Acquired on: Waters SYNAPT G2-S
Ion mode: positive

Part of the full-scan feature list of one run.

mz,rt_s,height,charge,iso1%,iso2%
354.279,84,2.1e2,-,-,-
552.623,85,4.2e2,-,-,-
126.020,85,3.7e2,-,-,-
502.494,85,3.7e2,-,-,-
489.309,85,3.4e2,-,-,-
631.099,85,2.9e2,-,-,-
289.067,85,2.6e2,-,-,-
681.487,85,2.2e2,-,-,-
543.559,86,3.8e2,-,-,-
631.105,86,3.2e2,-,-,-
403.095,86,2.5e2,-,-,-
332.779,86,2.3e2,-,-,-
185.078,86,2.2e2,-,-,-
283.085,86,2.2e2,-,-,-
155.068,86,2.2e2,-,-,-
689.192,87,4.2e2,-,-,-
157.972,87,3.7e2,-,-,-
389.088,87,3.4e2,-,-,-
209.170,87,3.2e2,-,-,-
342.012,87,3.2e2,-,-,-
129.100,87,3.0e2,-,-,-
183.192,87,2.9e2,-,-,-
332.371,87,2.6e2,-,-,-
333.028,87,2.4e2,-,-,-
233.076,87,2.1e2,-,-,-
331.056,88,4.3e2,-,-,-
346.302,88,2.6e2,-,-,-
544.163,88,2.3e2,-,-,-
533.332,89,2.4e2,-,-,-
357.008,89,2.3e2,-,-,-
359.117,90,4.7e2,-,-,-
400.978,90,2.5e2,-,-,-
180.967,90,2.3e2,-,-,-
386.116,91,3.1e2,-,-,-
261.127,91,2.6e2,-,-,-
365.150,91,2.5e2,-,-,-
360.081,91,2.5e2,-,-,-
591.375,91,2.3e2,-,-,-
150.110,92,4.1e2,-,-,-
386.118,92,4.0e2,-,-,-
144.925,92,3.3e2,-,-,-
526.419,92,2.9e2,-,-,-
357.062,92,2.7e2,-,-,-
294.069,92,2.6e2,-,-,-
391.204,92,2.4e2,-,-,-
519.129,92,2.2e2,-,-,-
407.181,92,2.1e2,-,-,-
133.062,93,5.0e2,-,-,-
473.128,93,2.5e2,-,-,-
692.594,93,2.3e2,-,-,-
278.096,93,2.2e2,-,-,-
231.063,94,4.9e2,-,-,-
356.064,94,4.0e2,-,-,-
304.057,94,3.3e2,-,-,-
446.129,94,3.1e2,-,-,-
282.089,94,2.8e2,-,-,-
453.201,94,2.8e2,-,-,-
310.164,94,2.7e2,-,-,-
539.154,94,2.6e2,-,-,-
305.152,94,2.4e2,-,-,-
393.241,94,2.3e2,-,-,-
615.443,94,2.2e2,-,-,-
593.436,94,2.2e2,-,-,-
346.340,95,2.9e2,-,-,-
663.443,95,2.7e2,-,-,-
403.104,95,2.5e2,-,-,-
703.495,95,2.4e2,-,-,-
332.920,95,2.4e2,-,-,-
275.102,95,2.2e2,-,-,-
165.111,95,2.1e2,-,-,-
253.223,96,3.8e2,-,-,-
295.124,96,3.2e2,-,-,-
333.151,96,2.2e2,-,-,-
416.030,97,3.1e2,-,-,-
253.047,97,2.3e2,-,-,-
294.167,97,2.2e2,-,-,-
386.122,97,2.2e2,-,-,-
430.434,99,3.6e2,-,-,-
333.057,99,2.6e2,-,-,-
332.683,99,2.3e2,-,-,-
315.082,100,2.8e2,-,-,-
133.085,100,2.2e2,-,-,-
691.583,101,2.8e2,-,-,-
334.132,101,2.7e2,-,-,-
504.101,101,2.5e2,-,-,-
430.158,101,2.2e2,-,-,-
199.177,102,3.2e2,-,-,-
637.293,102,2.8e2,-,-,-
237.227,102,2.8e2,-,-,-
538.160,103,4.7e2,-,-,-
149.023,103,3.4e2,-,-,-
133.022,103,3.0e2,-,-,-
104.990,103,2.3e2,-,-,-
709.116,103,2.3e2,-,-,-
312.355,104,3.4e2,-,-,-
302.099,104,2.6e2,-,-,-
277.101,105,2.6e2,-,-,-
505.097,105,2.3e2,-,-,-
306.299,106,4.9e2,-,-,-
144.100,106,3.9e2,-,-,-
529.510,106,3.2e2,-,-,-
332.304,106,2.9e2,-,-,-
512.408,106,2.3e2,-,-,-
503.099,107,4.4e2,-,-,-
155.067,107,2.4e2,-,-,-
280.092,107,2.2e2,-,-,-
419.239,107,2.1e2,-,-,-
331.058,108,3.4e2,-,-,-
542.550,108,3.4e2,-,-,-
681.481,108,2.4e2,-,-,-
148.084,108,2.3e2,-,-,-
408.353,108,2.3e2,-,-,-
230.136,108,2.2e2,-,-,-
418.235,109,3.5e2,-,-,-
763.195,109,2.7e2,-,-,-
503.324,109,2.6e2,-,-,-
689.185,110,4.3e2,-,-,-
803.224,110,3.6e2,-,-,-
346.341,110,3.1e2,-,-,-
297.042,110,2.5e2,-,-,-
266.997,110,2.3e2,-,-,-
552.627,111,4.0e2,-,-,-
489.312,111,2.2e2,-,-,-
489.048,112,2.1e2,-,-,-
409.175,113,2.7e2,-,-,-
614.169,115,5.5e2,-,-,-
217.101,115,3.9e2,-,-,-
332.928,115,2.9e2,-,-,-
367.408,115,2.3e2,-,-,-
143.028,115,2.3e2,-,-,-
346.067,115,2.2e2,-,-,-
130.157,116,5.2e2,-,-,-
287.089,116,3.4e2,-,-,-
221.081,116,3.1e2,-,-,-
275.101,116,3.1e2,-,-,-
375.208,116,2.9e2,-,-,-
374.371,116,2.8e2,-,-,-
185.077,116,2.6e2,-,-,-
226.104,117,5.5e2,-,-,-
637.455,117,3.4e2,-,-,-
571.590,117,3.3e2,-,-,-
423.157,117,3.2e2,-,-,-
726.218,117,3.1e2,-,-,-
230.135,117,3.1e2,-,-,-
346.126,117,3.0e2,-,-,-
247.037,117,2.9e2,-,-,-
519.129,117,2.7e2,-,-,-
315.080,117,2.6e2,-,-,-
838.212,117,2.5e2,-,-,-
361.070,117,2.3e2,-,-,-
709.117,117,2.2e2,-,-,-
169.964,118,3.7e2,-,-,-
240.228,118,3.6e2,-,-,-
207.029,118,3.4e2,-,-,-
284.990,118,2.8e2,-,-,-
408.356,119,5.4e2,-,-,-
182.078,119,4.3e2,-,-,-
326.960,119,3.7e2,-,-,-
637.295,119,3.5e2,-,-,-
352.119,119,3.3e2,-,-,-
691.585,119,3.2e2,-,-,-
178.871,119,2.5e2,-,-,-
230.147,119,2.4e2,-,-,-
577.361,119,2.4e2,-,-,-
312.151,120,5.3e2,-,-,-
312.358,120,4.5e2,-,-,-
242.281,120,2.7e2,-,-,-
386.118,121,4.2e2,-,-,-
155.067,121,3.0e2,-,-,-
247.033,121,2.8e2,-,-,-
418.237,122,4.9e2,-,-,-
304.056,122,2.9e2,-,-,-
125.023,122,2.8e2,-,-,-
136.938,122,2.6e2,-,-,-
591.376,122,2.6e2,-,-,-
501.477,122,2.5e2,-,-,-
423.469,122,2.2e2,-,-,-
635.403,122,2.2e2,-,-,-
445.285,122,2.1e2,-,-,-
373.180,123,2.9e2,-,-,-
632.106,123,2.8e2,-,-,-
400.978,123,2.6e2,-,-,-
365.151,123,2.5e2,-,-,-
764.207,123,2.4e2,-,-,-
126.020,123,2.4e2,-,-,-
393.244,123,2.2e2,-,-,-
708.114,124,4.2e2,1,67,-
631.103,124,3.5e2,-,-,-
194.076,124,3.0e2,-,-,-
310.196,124,2.9e2,-,-,-
424.196,124,2.8e2,-,-,-
332.939,124,2.7e2,-,-,-
429.233,124,2.4e2,-,-,-
352.210,124,2.1e2,-,-,-
792.659,124,2.1e2,-,-,-
288.083,125,4.1e2,-,-,-
357.061,125,3.0e2,-,-,-
360.381,125,2.9e2,-,-,-
681.485,125,2.4e2,-,-,-
352.122,126,4.2e2,-,-,-
